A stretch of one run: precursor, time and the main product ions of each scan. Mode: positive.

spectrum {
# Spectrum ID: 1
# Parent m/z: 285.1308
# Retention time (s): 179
87.043   29
95.047   48
161.099   28
167.073   41
181.043   40
191.103   33
193.065   21
197.077   38
203.142   31
213.113   25
226.148   18
241.090   28
251.131   35
252.131   24
267.162   32
269.138   17
285.130   100
}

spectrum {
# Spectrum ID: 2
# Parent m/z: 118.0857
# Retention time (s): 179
98.957   15
100.995   14
118.088   100
}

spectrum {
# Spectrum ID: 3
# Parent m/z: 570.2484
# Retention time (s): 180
90.974   40
96.126   52
137.060   64
177.048   49
177.093   55
181.086   50
193.087   64
203.108   50
219.099   64
222.128   37
248.946   42
261.085   40
267.123   47
297.110   38
310.130   50
313.134   45
314.116   42
317.143   76
324.159   42
327.212   45
337.143   45
353.163   48
361.166   100
362.167   68
375.063   37
375.177   75
376.184   41
393.193   48
394.228   53
395.129   47
471.252   38
498.756   59
502.283   50
517.142   42
560.604   83
567.182   46
}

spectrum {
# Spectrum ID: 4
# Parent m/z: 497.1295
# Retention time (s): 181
86.094   13
129.101   13
132.102   13
133.065   17
137.060   19
140.045   13
143.811   15
151.035   14
153.018   15
153.978   18
155.065   17
175.041   14
180.087   13
181.051   100
192.038   17
193.084   17
199.062   27
208.102   14
225.112   17
231.072   13
251.062   17
253.104   16
263.123   13
271.095   15
285.087   14
296.145   20
303.047   15
305.102   19
314.090   15
321.316   15
326.088   16
343.105   37
347.107   14
392.675   14
482.259   16
494.759   16
}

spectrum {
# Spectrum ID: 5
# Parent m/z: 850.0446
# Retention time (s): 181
163.073   27
202.061   29
245.935   42
246.996   22
248.915   18
261.130   20
272.153   22
323.118   20
355.146   29
383.199   26
422.093   21
431.089   19
459.033   19
500.164   19
507.227   19
533.165   24
547.758   20
557.150   27
609.161   19
624.207   20
641.112   19
647.136   19
651.117   23
676.981   20
693.995   24
764.097   23
783.423   20
797.333   32
798.664   20
804.078   25
807.999   100
808.995   43
809.036   37
810.010   19
846.379   19
850.040   35
}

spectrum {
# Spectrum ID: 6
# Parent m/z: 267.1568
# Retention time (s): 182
81.103   9
97.060   8
123.081   7
147.098   7
159.114   9
161.094   10
172.082   7
173.150   4
173.168   7
177.035   9
187.082   5
191.103   7
192.110   4
194.096   9
203.074   7
210.798   1
220.915   6
249.108   9
249.150   12
251.128   8
264.912   2
265.184   5
267.156   100
}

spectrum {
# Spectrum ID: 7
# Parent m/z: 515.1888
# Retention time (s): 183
127.035   30
137.062   25
141.052   27
143.109   30
151.013   23
151.036   30
177.051   58
181.050   100
182.053   67
195.084   26
196.072   30
197.077   21
197.102   28
199.063   47
213.151   25
227.064   23
253.047   22
259.107   23
267.162   40
268.169   28
283.077   24
284.168   22
291.979   22
301.115   30
310.057   24
319.065   23
342.928   30
343.119   22
369.165   27
370.706   29
375.213   27
396.208   22
420.220   26
433.171   31
435.073   31
513.257   22
}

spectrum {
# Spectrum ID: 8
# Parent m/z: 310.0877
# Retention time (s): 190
99.042   35
101.058   48
117.870   38
123.081   37
125.100   43
141.092   36
148.049   35
159.107   45
170.077   31
171.070   43
174.032   36
183.117   28
187.150   47
193.092   47
201.009   42
211.150   56
211.180   38
212.078   27
217.084   32
222.077   43
227.169   35
233.025   53
245.100   44
246.100   40
249.084   40
252.936   37
261.056   37
263.100   34
264.108   45
265.083   37
275.103   28
275.268   38
281.080   40
291.101   100
294.208   43
295.146   53
}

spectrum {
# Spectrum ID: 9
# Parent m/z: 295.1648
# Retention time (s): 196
99.044   38
107.071   44
115.111   35
139.078   36
143.106   34
151.135   24
157.104   42
158.110   30
165.054   33
170.975   40
177.127   33
186.924   28
201.164   30
202.927   36
203.114   41
205.068   28
212.186   4
219.098   37
221.121   85
222.119   32
231.156   51
239.124   67
243.131   35
249.081   33
259.014   30
261.985   33
277.111   38
277.152   100
279.134   43
279.164   22
295.167   59
}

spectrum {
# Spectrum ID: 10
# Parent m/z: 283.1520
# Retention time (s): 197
95.087   51
97.097   36
135.121   30
137.062   41
137.095   39
143.104   52
155.102   52
161.134   31
164.105   37
169.052   59
170.902   5
178.116   39
187.003   39
192.127   39
195.108   52
227.139   38
255.958   25
256.063   33
262.111   36
265.174   33
266.094   48
267.126   34
267.152   34
267.790   18
279.057   62
283.151   100
}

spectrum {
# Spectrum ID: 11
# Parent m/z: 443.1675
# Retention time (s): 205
86.098   38
100.048   45
123.078   28
137.071   32
145.058   27
175.130   26
177.109   30
203.122   30
223.092   24
225.070   32
230.130   33
233.078   100
234.081   33
239.094   28
243.206   20
247.140   22
252.987   28
263.122   22
269.047   30
276.126   28
293.169   32
301.088   22
311.188   36
312.143   25
340.022   21
349.159   33
365.173   32
390.951   33
397.238   19
407.195   36
409.253   22
421.738   24
422.158   40
425.215   25
436.209   38
441.315   21
}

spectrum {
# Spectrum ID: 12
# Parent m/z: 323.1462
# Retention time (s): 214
113.096   16
130.046   14
134.021   20
136.065   21
139.078   16
145.105   20
149.060   14
151.979   13
163.075   18
167.067   18
171.105   19
175.136   14
182.934   18
207.097   18
209.027   15
220.932   12
231.135   10
246.072   20
249.113   13
256.993   16
261.047   14
263.884   11
279.104   15
281.077   14
287.153   34
288.194   10
299.087   10
300.030   10
300.054   15
305.172   14
306.163   12
307.113   12
311.883   14
321.128   12
321.160   12
323.148   100
}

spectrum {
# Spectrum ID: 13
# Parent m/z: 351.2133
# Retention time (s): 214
88.075   35
121.099   45
123.056   42
123.111   9
143.080   33
145.099   29
147.120   46
175.130   30
195.050   40
197.119   39
204.073   24
205.085   33
211.098   27
215.132   34
218.102   45
218.134   37
228.207   32
230.066   34
256.955   8
278.161   38
291.140   48
293.162   26
304.110   25
332.668   27
333.292   39
333.782   20
334.113   29
335.175   21
341.251   38
346.386   11
349.192   24
349.240   26
351.212   100
}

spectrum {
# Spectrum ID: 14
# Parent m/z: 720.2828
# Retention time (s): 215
111.048   10
141.075   12
151.081   12
181.050   100
181.078   17
182.056   19
183.053   14
189.089   10
199.061   20
200.066   12
206.088   10
211.928   14
213.148   10
221.119   10
248.082   13
253.205   10
279.094   12
287.054   10
293.121   10
300.144   11
301.098   14
309.154   12
310.099   10
321.113   11
325.092   16
331.147   16
343.101   43
349.200   12
365.151   10
381.773   10
389.157   11
391.172   12
463.255   10
522.195   10
669.199   10
717.991   13
}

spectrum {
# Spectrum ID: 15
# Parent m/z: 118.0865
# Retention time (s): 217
117.590   22
118.087   100
118.129   4
}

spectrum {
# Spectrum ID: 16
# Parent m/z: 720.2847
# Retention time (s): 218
163.917   26
165.092   26
179.970   26
181.048   100
200.057   34
203.032   25
209.078   30
221.113   24
225.088   24
266.967   36
277.092   23
287.155   33
288.143   31
304.086   25
313.148   35
325.402   31
332.157   25
343.102   52
344.155   23
355.086   35
365.132   24
367.155   25
379.221   25
385.214   26
433.258   25
451.192   30
454.038   30
539.836   29
568.194   26
606.221   23
637.022   30
641.234   24
651.226   31
663.308   34
718.151   30
718.340   30
}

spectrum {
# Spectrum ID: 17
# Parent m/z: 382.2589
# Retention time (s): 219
99.078   16
110.854   2
123.036   7
124.048   17
127.076   22
173.181   10
174.143   9
179.133   17
183.098   22
195.125   29
198.049   21
209.116   21
211.127   8
218.152   15
219.063   16
221.107   19
247.143   17
261.082   13
264.133   27
290.212   40
291.216   28
291.239   29
293.329   5
307.155   16
308.212   18
311.164   16
317.101   19
322.126   20
331.144   11
348.231   16
363.322   22
365.193   17
367.205   16
382.258   100
}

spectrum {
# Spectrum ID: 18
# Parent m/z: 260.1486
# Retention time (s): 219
93.900   45
112.088   58
121.100   43
143.161   25
149.096   39
157.090   46
197.121   60
207.097   44
208.151   56
213.171   55
239.112   39
241.139   44
243.128   100
247.081   29
}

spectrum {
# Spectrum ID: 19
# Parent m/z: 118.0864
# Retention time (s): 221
96.023   13
118.086   100
}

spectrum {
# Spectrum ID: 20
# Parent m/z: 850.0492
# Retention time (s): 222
103.057   43
163.076   40
183.101   47
205.045   91
209.116   50
264.152   41
274.118   40
298.136   40
298.228   54
313.261   43
330.175   54
331.126   40
354.098   54
369.131   50
375.029   40
392.080   40
413.102   40
443.179   38
445.153   43
452.933   46
479.239   40
534.197   54
548.131   38
549.169   44
595.190   40
616.316   44
617.253   49
626.151   55
633.220   64
692.227   42
741.225   54
767.205   49
808.007   100
829.983   55
847.334   47
850.039   71
}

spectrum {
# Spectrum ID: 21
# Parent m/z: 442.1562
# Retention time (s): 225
121.095   63
140.104   60
145.048   50
149.106   48
159.099   56
159.122   52
165.064   69
168.099   82
177.109   68
179.109   52
189.116   79
193.159   69
237.081   52
241.161   51
253.139   49
275.136   75
291.208   57
292.132   55
309.154   67
310.211   79
313.127   54
315.192   55
323.108   49
329.168   57
330.254   90
340.135   52
353.115   63
386.124   61
391.199   90
404.110   52
407.195   100
409.221   60
409.261   57
411.266   69
422.665   74
442.159   86
}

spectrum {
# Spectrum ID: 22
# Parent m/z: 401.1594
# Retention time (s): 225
83.048   43
99.047   57
109.067   54
114.100   43
135.982   53
137.097   41
139.076   41
144.045   50
167.074   52
189.083   38
202.072   36
209.130   50
213.125   37
217.082   54
221.089   37
226.181   37
229.094   37
229.154   41
230.085   44
251.100   44
264.078   49
271.095   43
292.077   39
297.113   41
307.099   42
315.085   84
330.116   41
333.151   37
337.176   38
342.114   40
353.107   38
361.199   44
368.122   39
383.152   100
384.192   41
399.205   59
}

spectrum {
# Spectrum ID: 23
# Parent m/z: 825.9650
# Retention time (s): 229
133.107   48
159.087   28
162.059   33
167.072   31
181.086   30
189.127   35
198.094   26
214.133   39
264.899   27
299.954   38
304.131   39
316.018   33
327.126   29
343.097   28
351.126   31
353.066   26
372.220   36
384.099   29
387.144   27
389.118   28
404.150   36
409.209   28
439.258   27
446.097   31
451.263   29
486.135   32
501.223   34
518.214   31
527.181   30
583.232   30
597.277   32
617.288   26
622.222   27
661.047   28
783.902   27
825.964   100
}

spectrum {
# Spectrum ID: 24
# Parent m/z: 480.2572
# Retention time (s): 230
89.061   39
107.050   35
125.105   34
133.067   42
139.040   29
140.067   34
145.046   34
173.086   38
173.101   32
177.114   42
185.126   30
214.150   30
217.149   54
223.038   31
225.106   29
229.075   32
232.955   46
233.082   35
243.153   36
252.102   33
258.196   34
266.902   42
283.166   100
283.220   33
284.178   33
331.172   33
363.136   31
405.217   38
415.093   29
427.238   33
444.100   41
444.192   44
449.200   42
464.265   32
478.255   41
478.303   31
}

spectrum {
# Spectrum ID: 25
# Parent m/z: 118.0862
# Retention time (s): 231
100.099   35
118.085   100
}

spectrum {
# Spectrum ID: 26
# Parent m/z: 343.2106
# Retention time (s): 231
99.046   49
105.030   41
105.070   45
109.050   54
111.084   42
121.099   44
123.091   69
131.068   44
137.097   49
139.146   49
151.120   44
153.089   53
154.121   48
157.082   47
163.076   100
164.077   56
169.085   52
173.134   54
183.101   62
193.123   43
215.141   44
227.159   46
233.110   43
245.162   54
255.119   58
287.128   61
291.198   97
293.223   47
309.206   47
310.175   58
311.224   56
327.181   52
327.241   59
328.220   46
335.120   65
339.157   53
}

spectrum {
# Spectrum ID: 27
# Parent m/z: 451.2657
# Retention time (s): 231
89.061   41
101.060   60
110.105   46
139.073   40
143.063   42
166.131   37
167.075   51
173.121   51
178.137   42
183.066   46
184.972   38
200.113   37
207.080   47
225.103   35
241.154   36
245.141   36
248.125   50
261.210   38
275.152   38
281.167   35
283.143   38
294.979   42
332.958   42
333.241   44
336.198   45
343.122   44
365.173   36
391.175   42
405.153   34
412.283   37
414.874   58
420.265   35
431.249   40
449.162   34
449.238   81
451.261   100
}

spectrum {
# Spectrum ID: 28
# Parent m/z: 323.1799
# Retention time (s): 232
89.048   66
89.063   62
141.122   49
143.875   7
165.125   76
221.180   41
227.142   34
247.077   59
261.223   10
263.148   66
265.138   27
268.011   7
279.160   64
283.250   71
286.290   7
287.162   56
289.190   51
306.205   66
307.001   67
307.078   36
307.207   46
321.167   100
323.175   43
}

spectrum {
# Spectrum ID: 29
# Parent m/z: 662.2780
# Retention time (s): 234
104.058   26
123.043   26
139.111   33
153.091   30
167.073   31
177.024   42
177.055   48
181.053   31
190.049   28
191.071   71
192.081   44
205.125   29
207.025   27
208.117   29
209.082   100
210.083   77
235.111   28
236.100   29
258.017   28
263.097   32
272.206   28
274.125   26
311.129   26
329.142   31
342.188   34
358.142   26
367.106   31
369.097   30
375.117   27
389.126   29
392.218   31
417.156   53
437.123   32
476.792   30
489.652   31
573.332   26
}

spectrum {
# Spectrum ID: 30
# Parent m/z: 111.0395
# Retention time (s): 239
87.004   34
88.004   34
88.021   44
97.030   100
99.009   45
100.925   17
}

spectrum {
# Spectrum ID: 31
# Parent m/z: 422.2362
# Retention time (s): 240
82.022   47
123.076   40
124.055   44
140.069   49
143.106   41
159.117   50
170.087   44
171.107   55
172.833   43
208.139   33
213.102   38
217.107   47
217.146   34
219.098   50
223.074   46
225.114   51
227.127   67
233.183   55
241.090   42
243.121   36
245.142   89
257.200   41
259.158   44
314.183   32
339.205   54
344.058   48
357.202   36
372.116   38
384.149   35
385.241   45
386.225   44
387.197   100
387.257   40
388.200   38
389.196   36
405.209   32
}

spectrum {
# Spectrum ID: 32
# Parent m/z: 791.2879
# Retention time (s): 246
164.077   46
191.070   100
195.117   42
205.068   40
207.060   46
215.068   50
219.071   48
251.093   44
277.214   49
279.091   40
293.115   40
295.099   46
301.126   41
305.186   40
307.101   46
323.086   58
354.117   43
355.124   44
370.140   41
375.129   68
381.218   48
390.150   40
397.119   48
399.190   42
405.138   44
416.131   40
437.223   63
507.204   43
534.193   82
535.181   40
549.290   44
587.292   45
595.355   40
597.676   47
746.348   44
774.905   40
}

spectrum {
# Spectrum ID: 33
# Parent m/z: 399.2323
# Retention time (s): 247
125.062   49
141.052   40
143.106   50
162.102   46
170.160   48
173.079   57
179.072   39
223.195   36
224.948   42
227.172   36
229.145   41
242.168   36
262.224   44
277.042   34
279.101   52
280.204   50
281.173   36
285.765   29
286.122   41
295.191   44
311.167   37
315.082   44
317.079   48
321.242   36
332.944   39
337.231   30
344.254   38
362.235   32
363.212   41
365.238   37
365.424   81
381.256   41
384.146   41
385.288   40
397.214   33
399.238   100
}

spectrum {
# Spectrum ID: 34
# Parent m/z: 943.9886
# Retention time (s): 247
117.090   43
181.054   47
207.064   38
219.128   29
259.081   35
265.100   31
281.107   34
299.084   36
318.178   40
329.135   31
330.113   33
331.169   30
370.148   44
409.116   31
452.954   33
457.118   39
458.169   33
491.184   40
515.243   38
545.216   32
545.253   33
589.186   35
639.287   38
640.650   35
659.182   38
665.234   32
680.166   51
683.223   36
711.263   35
714.155   33
753.296   41
798.249   40
853.293   33
868.276   56
902.213   31
943.992   100
}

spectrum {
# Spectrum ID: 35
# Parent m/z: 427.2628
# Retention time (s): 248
113.056   34
128.059   42
143.099   50
159.114   35
163.070   34
177.120   36
192.079   41
195.120   62
201.133   35
202.102   34
215.217   42
219.075   31
219.110   35
226.124   45
236.112   40
255.180   30
261.108   38
281.077   31
291.113   49
294.116   32
311.181   32
313.169   37
319.093   34
333.212   33
377.229   45
377.303   52
395.216   52
409.233   38
409.260   33
410.207   33
411.283   49
412.247   31
412.287   35
425.241   75
425.283   41
427.261   100
}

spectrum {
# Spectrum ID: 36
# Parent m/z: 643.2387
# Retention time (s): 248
131.044   61
140.069   46
165.054   40
167.065   62
173.056   44
181.047   45
183.095   54
191.069   100
193.048   41
196.079   62
197.082   51
203.071   46
205.045   46
207.065   45
219.204   62
221.080   51
227.010   53
247.071   44
248.088   61
251.093   50
261.024   51
273.178   48
278.191   45
293.268   67
295.061   55
295.140   53
299.149   50
329.103   49
387.140   61
405.185   61
413.750   50
418.159   42
520.198   41
544.311   51
623.388   47
641.334   45
}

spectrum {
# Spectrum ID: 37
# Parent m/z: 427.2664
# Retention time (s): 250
85.068   40
119.050   29
127.073   26
149.096   28
153.094   35
155.112   42
163.108   33
171.126   30
175.038   26
191.106   22
195.103   27
221.151   26
223.139   40
245.069   23
259.144   31
264.104   31
265.139   27
267.138   27
275.199   24
278.191   26
285.040   32
293.207   31
317.090   33
320.191   21
374.225   41
377.222   22
377.253   22
389.200   30
389.236   34
390.338   25
393.266   40
395.275   100
409.277   30
411.226   26
411.400   25
425.264   27
}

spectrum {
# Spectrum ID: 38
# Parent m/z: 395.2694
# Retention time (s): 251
81.067   21
117.073   20
118.088   100
118.995   14
119.088   19
133.095   13
137.057   23
141.087   14
147.112   18
161.013   22
181.070   15
193.131   21
205.128   19
211.127   15
225.160   18
232.094   31
238.059   16
261.114   16
262.105   15
268.727   27
270.170   31
278.186   32
280.091   10
335.186   23
336.180   16
349.207   9
359.241   14
361.207   17
372.097   12
377.230   15
377.269   15
393.227   17
395.269   17
}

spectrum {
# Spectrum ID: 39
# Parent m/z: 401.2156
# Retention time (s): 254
97.099   25
127.109   34
143.109   100
149.065   33
171.100   35
213.108   34
227.136   35
243.165   45
282.164   34
284.198   40
290.364   5
308.190   27
319.154   20
329.110   27
331.944   12
338.202   15
339.205   40
341.159   35
341.236   25
346.852   15
352.995   30
359.155   32
367.125   35
369.234   31
381.206   35
381.272   44
383.165   33
385.249   38
394.264   46
399.166   42
399.249   35
401.221   65
}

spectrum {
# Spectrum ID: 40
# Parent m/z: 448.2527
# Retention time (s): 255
121.101   33
137.099   32
146.053   33
151.096   40
171.100   45
173.155   43
183.136   38
196.199   40
205.122   49
227.129   69
227.172   50
235.200   38
243.121   45
245.150   45
291.151   31
313.166   37
331.190   39
331.219   43
338.184   31
345.103   29
375.263   35
381.260   31
387.242   28
389.231   35
393.254   38
397.230   35
407.048   29
410.227   35
411.278   29
412.275   37
413.215   100
414.215   90
430.301   32
431.235   31
431.976   33
446.258   29
}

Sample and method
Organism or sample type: Homo sapiens
MS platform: maXis
Time: week 8
Material: skin swab, Foot
Clinical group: healthy
Method: C18 positive ESI, maXis Q-TOF
Treatment: personal products resumed
Project: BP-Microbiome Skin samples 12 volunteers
